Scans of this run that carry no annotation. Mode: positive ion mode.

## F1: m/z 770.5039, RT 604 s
99.0797 11
108.0839 13
117.0902 18
123.0402 19
123.0799 13
137.0557 18
157.1191 11
175.1318 16
179.1028 11
181.0824 10
195.0974 13
197.0778 18
209.0777 15
211.0919 12
233.1728 16
237.1080 18
767.5988 10
770.4987 100

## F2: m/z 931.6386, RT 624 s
97.0641 3
99.0435 3
99.0806 6
108.0849 3
115.0750 6
117.0900 14
123.0420 4
123.0793 7
137.0995 3
157.1214 5
175.1326 11
181.0807 5
186.1225 4
195.0999 4
209.0770 5
233.1722 8
255.1204 4
931.6389 100

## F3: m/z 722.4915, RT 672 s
123.0423 5
123.0793 4
439.2048 18
495.2663 89
496.2696 27
497.2712 4
551.3276 100
552.3347 30
553.3399 5
607.3896 80
608.3952 35
609.3995 8
663.4518 68
664.4564 33
665.4600 6
685.4345 18
686.4370 5

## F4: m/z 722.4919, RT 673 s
123.0810 5
439.2036 17
440.2092 5
495.2664 84
496.2707 24
497.2723 5
551.3291 100
552.3329 31
553.3363 6
607.3918 86
608.3936 39
609.4019 7
663.4539 66
664.4554 31
665.4618 6
685.4350 15
686.4445 5

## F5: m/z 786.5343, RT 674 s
122.0967 8
123.0427 8
123.0804 8
124.0865 100
125.0872 6
137.0569 6
197.0776 8
253.1041 6
387.1988 6
495.2657 38
496.2691 13
551.3282 36
552.3314 17
607.3902 38
608.3959 20
663.4539 40
664.4581 18
784.5367 6

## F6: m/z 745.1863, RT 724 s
123.0424 16
137.0591 12
181.0865 8
195.1011 8
197.0801 9
209.0822 10
211.0965 7
237.1142 8
253.1448 6
255.1230 11
267.1263 8
369.1939 10
381.1961 9
385.1913 10
387.2027 8
399.2008 6
415.2006 6
745.1859 100

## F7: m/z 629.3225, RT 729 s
123.0445 65
137.0579 40
181.0859 48
183.0631 27
195.1012 39
197.0816 34
209.0834 26
211.0983 23
237.1125 34
251.1304 25
255.1233 33
295.1554 26
311.1496 37
323.1517 45
325.1682 24
329.1617 100
627.3379 25
629.3214 27

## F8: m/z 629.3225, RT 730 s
123.0423 42
137.0601 32
181.0840 31
193.0883 22
195.1028 24
197.0803 24
209.0822 44
237.1118 29
251.1281 26
253.1087 24
255.1245 41
295.1540 35
311.1515 46
313.1672 32
323.1505 28
325.1655 43
329.1637 100
341.1613 35

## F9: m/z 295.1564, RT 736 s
91.0568 6
123.0440 24
137.0986 10
163.0768 5
165.0947 6
179.0701 74
181.0860 9
195.1027 19
221.1192 11
235.0939 12
235.1393 10
237.1130 100
238.1185 8
293.1377 13
295.1580 29

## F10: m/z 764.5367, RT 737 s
123.0433 21
137.0584 10
197.0816 13
209.0798 9
211.0993 8
237.1148 9
255.1248 9
329.1635 11
353.1645 7
385.1888 7
387.2014 8
403.1993 10
425.2251 7
443.2312 7
762.0125 9
762.2656 11
762.5193 10
764.5378 100

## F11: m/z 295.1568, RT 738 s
109.0703 5
123.0434 24
123.0830 8
179.0710 84
181.0882 10
195.1031 15
207.1035 19
221.1218 6
223.0948 6
233.1197 5
235.0975 19
235.1335 18
237.1134 100
238.1179 5
249.1184 9
293.1380 21
293.1758 7
295.1563 26

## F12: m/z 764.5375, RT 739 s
123.0432 10
137.0594 8
181.0867 8
193.0846 5
195.1034 7
197.0809 9
209.0826 8
255.1257 7
267.1243 6
311.1542 6
385.1915 5
387.2067 8
401.1868 5
459.2267 5
762.0146 7
762.2659 7
762.5178 9
764.5366 100

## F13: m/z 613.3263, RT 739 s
123.0432 100
137.0586 42
181.0867 45
195.0995 42
197.0829 52
209.0826 64
221.1172 37
223.0957 40
251.1278 33
255.1248 43
295.1547 47
307.1563 41
309.1738 36
311.1506 65
325.1685 46
329.1638 89
341.1636 36
610.3506 34

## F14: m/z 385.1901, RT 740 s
121.0666 22
123.0434 69
137.0604 18
138.0683 19
164.0811 13
165.0566 18
179.0714 39
181.0864 44
183.0656 39
195.1045 16
197.0815 50
209.0810 16
223.0977 29
237.1134 33
255.1237 100
256.1336 22
295.1567 13
385.1935 24

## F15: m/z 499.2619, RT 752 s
123.0444 100
137.0580 37
177.0920 36
179.0715 37
181.0869 70
195.1025 40
197.0847 41
209.0836 58
221.1202 33
223.1004 39
235.1366 46
237.1161 61
251.1315 40
253.1459 32
255.1257 57
267.1272 37
295.1597 36
497.2772 28

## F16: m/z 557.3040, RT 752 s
123.0442 100
137.0598 63
179.0721 30
181.0882 68
193.0868 42
195.1040 31
197.0841 34
207.1044 31
209.0811 56
223.0985 37
237.1157 51
255.1264 39
267.1263 41
283.1205 29
295.1241 27
295.1585 49
311.1541 51
555.2910 34

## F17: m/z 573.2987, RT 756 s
123.0440 100
137.0599 39
181.0879 54
183.0681 28
195.1050 39
197.0830 69
209.0819 36
237.1147 34
251.1342 30
253.1117 36
255.1264 51
295.1602 27
311.1552 36
313.1704 32
327.1469 26
329.1647 90
571.4829 28
573.3039 24

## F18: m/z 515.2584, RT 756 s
121.0642 25
123.0436 100
137.0605 61
177.0929 32
179.0731 29
181.0882 55
183.0651 30
195.1033 54
197.0833 60
209.0825 78
211.1007 26
223.1007 32
237.1146 57
255.1267 60
267.1238 45
311.1552 40
325.1693 26
513.2838 31

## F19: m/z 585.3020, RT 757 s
123.0446 100
137.0593 40
181.0885 64
195.1036 54
197.0852 42
209.0845 54
237.1142 33
251.1309 37
255.1281 32
267.1253 35
281.1436 28
283.1217 28
295.1580 45
311.1534 62
329.1643 73
341.1646 33
583.2881 29
585.2971 25

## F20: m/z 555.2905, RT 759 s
123.0446 100
137.0611 44
179.0707 25
181.0859 41
193.0871 28
195.1027 36
197.0828 31
209.0838 35
223.0981 34
235.1381 37
237.1158 67
251.1323 26
255.1268 34
295.1225 32
295.1614 42
311.1564 34
323.1539 27
555.2932 26

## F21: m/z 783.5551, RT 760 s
123.0447 13
137.0612 11
181.0865 12
193.0862 8
195.1048 8
197.0842 9
209.0834 9
223.0992 10
237.1148 7
267.1253 10
329.1650 8
385.1924 8
397.1949 7
780.2822 7
780.5298 7
780.7873 9
781.4176 10
783.5567 100

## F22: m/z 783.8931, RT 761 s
123.0437 15
137.0605 6
181.0886 6
193.0887 5
197.0861 5
209.0818 5
223.1007 5
237.1172 6
255.1246 4
329.1656 5
369.1953 6
385.1884 5
387.2071 5
403.2056 5
425.2227 4
780.5375 6
781.4222 5
783.8898 100

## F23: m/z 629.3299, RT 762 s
123.0450 100
137.0609 44
181.0887 71
195.1068 37
197.0818 49
209.0851 43
237.1163 54
251.1301 32
253.1097 30
255.1267 38
267.1285 45
311.1524 50
313.1700 29
323.1544 47
325.1722 36
329.1659 79
341.1656 25
629.3345 42

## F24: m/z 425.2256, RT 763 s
123.0444 53
137.0601 22
177.0930 33
179.0732 41
179.1096 30
181.0874 28
193.0877 24
195.1037 39
197.0832 25
209.0847 33
223.0999 47
235.1353 44
237.1150 100
251.1311 38
255.1266 29
295.1589 45
423.2479 40
425.2250 47

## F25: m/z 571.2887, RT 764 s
123.0439 100
137.0604 65
165.0561 31
181.0881 47
195.1044 73
197.0844 56
209.0821 63
223.1010 38
237.1165 67
251.1324 31
267.1251 35
281.1438 32
295.1585 34
311.1537 46
313.1681 31
329.1671 56
569.3040 31
571.2876 33

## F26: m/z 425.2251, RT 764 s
123.0448 75
137.0602 27
177.0941 25
179.0726 38
181.0875 47
183.0667 23
193.0890 34
195.1061 44
209.0832 29
223.0991 27
235.1361 25
237.1152 100
267.1278 23
293.1444 25
295.1590 33
365.2064 20
423.2432 34
425.2259 37

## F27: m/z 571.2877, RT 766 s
123.0444 100
137.0601 48
179.0723 21
181.0889 62
193.0888 23
195.1029 33
197.0825 47
209.0837 47
223.1007 23
237.1155 59
253.1104 22
255.1277 37
267.1265 35
295.1215 22
295.1600 20
311.1547 28
329.1677 49
569.2988 32

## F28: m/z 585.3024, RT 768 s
123.0444 93
137.0616 40
179.0722 45
181.0885 66
193.0887 41
195.1051 49
197.0831 63
209.0836 100
211.0994 47
223.0990 40
237.1159 53
255.1266 45
267.1276 45
295.1627 39
311.1513 46
323.1529 36
329.1678 96
582.3364 31

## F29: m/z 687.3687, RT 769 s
123.0438 75
137.0604 52
181.0882 41
193.0882 52
195.1050 60
197.0825 49
209.0838 68
237.1145 60
253.1469 37
255.1284 64
295.1597 36
311.1551 42
329.1662 100
367.1799 31
369.1978 45
381.1972 51
385.1933 38
685.4486 56

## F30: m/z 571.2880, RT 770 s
123.0447 100
137.0620 52
179.0718 34
181.0883 62
195.1035 45
197.0847 45
207.1058 33
209.0855 68
223.0998 28
237.1165 43
253.1130 59
255.1264 35
267.1266 47
295.1598 42
311.1548 29
325.1721 35
329.1649 71
569.3051 27

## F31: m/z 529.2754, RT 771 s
123.0447 100
137.0607 54
165.0564 29
179.0732 35
181.0883 51
195.1059 45
197.0844 55
209.0852 74
211.0995 36
223.1018 36
237.1151 35
255.1281 38
267.1284 46
271.1225 25
283.1213 46
309.1756 23
325.1687 22
529.2775 34

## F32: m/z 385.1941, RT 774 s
121.0660 21
123.0449 69
137.0607 27
138.0690 18
165.0558 15
179.1091 17
181.0884 41
183.0684 39
193.0881 11
195.1028 13
197.0839 32
209.0848 13
223.1005 24
237.1169 16
251.1338 11
255.1285 100
295.1589 16
385.1914 12

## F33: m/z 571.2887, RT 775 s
123.0448 87
137.0611 73
179.0730 41
181.0885 100
193.0903 37
195.1061 45
197.0847 40
209.0822 71
223.1032 37
237.1169 57
255.1268 52
267.1265 40
295.1596 38
311.1537 47
313.1656 33
323.1575 31
329.1653 51
569.3056 34

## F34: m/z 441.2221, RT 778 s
123.0447 100
137.0621 37
177.0935 30
179.1097 31
181.0884 44
183.0673 40
193.0899 41
195.1054 31
197.0827 29
209.0863 51
223.1010 29
235.1378 35
237.1174 57
251.1329 43
255.1273 43
267.1273 28
295.1597 47
439.2412 52

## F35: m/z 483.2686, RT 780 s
123.0456 100
137.0611 44
181.0877 51
183.0685 26
195.1037 40
197.0863 25
209.0850 75
221.1190 25
223.1002 45
235.1368 32
237.1165 71
251.1326 28
253.1120 29
255.1274 31
279.1654 28
295.1624 49
481.2827 30
483.2697 38

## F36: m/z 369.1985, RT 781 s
121.0672 30
123.0461 35
123.0846 17
137.0598 28
165.0561 23
179.0719 43
181.0893 46
183.0693 53
195.1059 27
209.0843 87
223.0989 29
237.1171 100
251.1336 17
255.1282 27
309.1767 20
367.1835 19
367.2209 40
369.1979 30

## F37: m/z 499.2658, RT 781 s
123.0451 100
137.0618 47
179.0720 33
181.0882 80
183.0686 34
195.1073 48
197.0828 50
209.0838 71
223.0995 46
235.1383 39
237.1164 70
251.1320 38
253.1136 35
255.1288 69
267.1297 29
295.1622 35
309.1752 35
499.2665 43

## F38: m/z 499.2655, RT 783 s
123.0454 94
137.0606 53
177.0927 38
179.0724 49
179.1099 37
181.0880 100
193.0887 39
195.1048 68
197.0840 50
209.0849 40
223.1005 42
235.1389 70
237.1166 82
253.1136 46
255.1274 60
267.1269 41
497.2497 36
497.2832 39

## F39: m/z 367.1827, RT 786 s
121.0660 29
123.0450 45
179.0733 55
179.1090 21
181.0866 43
183.0676 38
193.0888 33
209.0844 45
221.1205 21
223.1005 31
237.1162 100
249.1168 20
295.1559 25
307.1603 31
309.1403 17
365.1653 26
365.2014 50
367.1845 37

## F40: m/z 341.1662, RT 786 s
95.0491 17
111.0824 14
123.0440 24
137.0655 10
137.1007 10
139.0789 14
165.0562 14
181.0899 13
183.0682 47
193.0854 12
209.0835 100
211.0997 14
255.1262 14
267.1241 10
281.1096 9
339.1450 10
339.1881 20
341.1655 32

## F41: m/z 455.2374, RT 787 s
123.0447 84
137.0611 25
165.0555 22
179.0735 34
181.0876 29
183.0673 26
193.0888 24
197.0834 34
209.0842 100
223.0994 26
237.1145 38
251.1330 29
267.1280 34
295.1607 34
325.1704 27
453.2233 31
453.2547 31
455.2399 36

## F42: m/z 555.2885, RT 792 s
123.0441 100
137.0602 47
181.0873 62
193.0871 38
195.1031 53
197.0834 44
209.0842 55
223.0991 37
237.1158 58
251.1323 33
293.1414 31
295.1220 35
295.1577 70
309.1366 29
309.1750 32
311.1547 39
553.3033 44
555.2966 35

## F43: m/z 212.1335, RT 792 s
77.0402 7
91.0563 17
93.0720 33
94.0693 7
95.0508 11
95.0756 11
96.0828 69
110.0990 100
111.0831 78
112.0786 52
124.1136 8
135.0835 13
152.1097 35
153.0940 13
154.0902 18
170.1214 11
194.1226 8
212.1343 15

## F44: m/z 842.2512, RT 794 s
89.0609 6
133.0886 9
144.0806 8
166.0950 8
177.1174 9
188.1084 8
226.9577 45
232.1353 6
362.9366 17
430.9247 15
808.9769 8
809.2308 10
809.4780 13
809.7267 7
838.9880 6
839.4883 9
840.4982 7
842.2493 100

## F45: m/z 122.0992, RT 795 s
77.0400 7
79.0559 16
80.0607 2
81.0713 5
83.0615 2
91.0563 1
92.0529 1
93.0711 1
94.0674 2
95.0507 2
105.0470 3
106.0675 30
107.0516 3
107.0753 20
108.0601 2
108.0780 2
120.0836 8
122.0994 100

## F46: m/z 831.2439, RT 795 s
89.0624 17
133.0881 25
144.0797 17
166.0935 37
177.1183 16
188.1080 21
210.1216 18
221.1454 11
226.9565 37
232.1351 17
797.9665 14
798.4742 14
801.8782 12
802.0756 15
828.0865 18
828.2949 18
828.5005 18
831.2425 100

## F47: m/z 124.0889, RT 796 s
77.0401 13
79.0560 18
80.0578 5
105.0467 5
106.0675 35
107.0515 4
107.0736 34
108.0580 5
108.0784 5
120.0823 12
121.0901 45
122.0982 100
124.0854 10

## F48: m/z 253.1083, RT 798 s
74.9359 18
105.0722 12
109.0663 12
109.1054 12
113.9644 15
115.9632 100
116.9721 22
117.9608 55
119.9568 27
123.0804 12
133.9736 23
142.9810 15
154.9818 11
172.9925 52
184.9922 12
186.9708 26
191.0045 23
212.2391 24

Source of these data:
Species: Homo sapiens
MS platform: maXis
Study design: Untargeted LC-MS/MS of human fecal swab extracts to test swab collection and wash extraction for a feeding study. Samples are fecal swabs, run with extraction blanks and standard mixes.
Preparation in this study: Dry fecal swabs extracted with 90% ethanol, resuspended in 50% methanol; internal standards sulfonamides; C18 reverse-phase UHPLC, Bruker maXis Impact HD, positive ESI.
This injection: material: feces (swab extract); extract: 90% ethanol, resuspended in 50% methanol; method: C18 RP-UHPLC, positive ESI, Bruker maXis Impact HD
Dataset: feeding study
Keywords: human, fecal, swab wash test
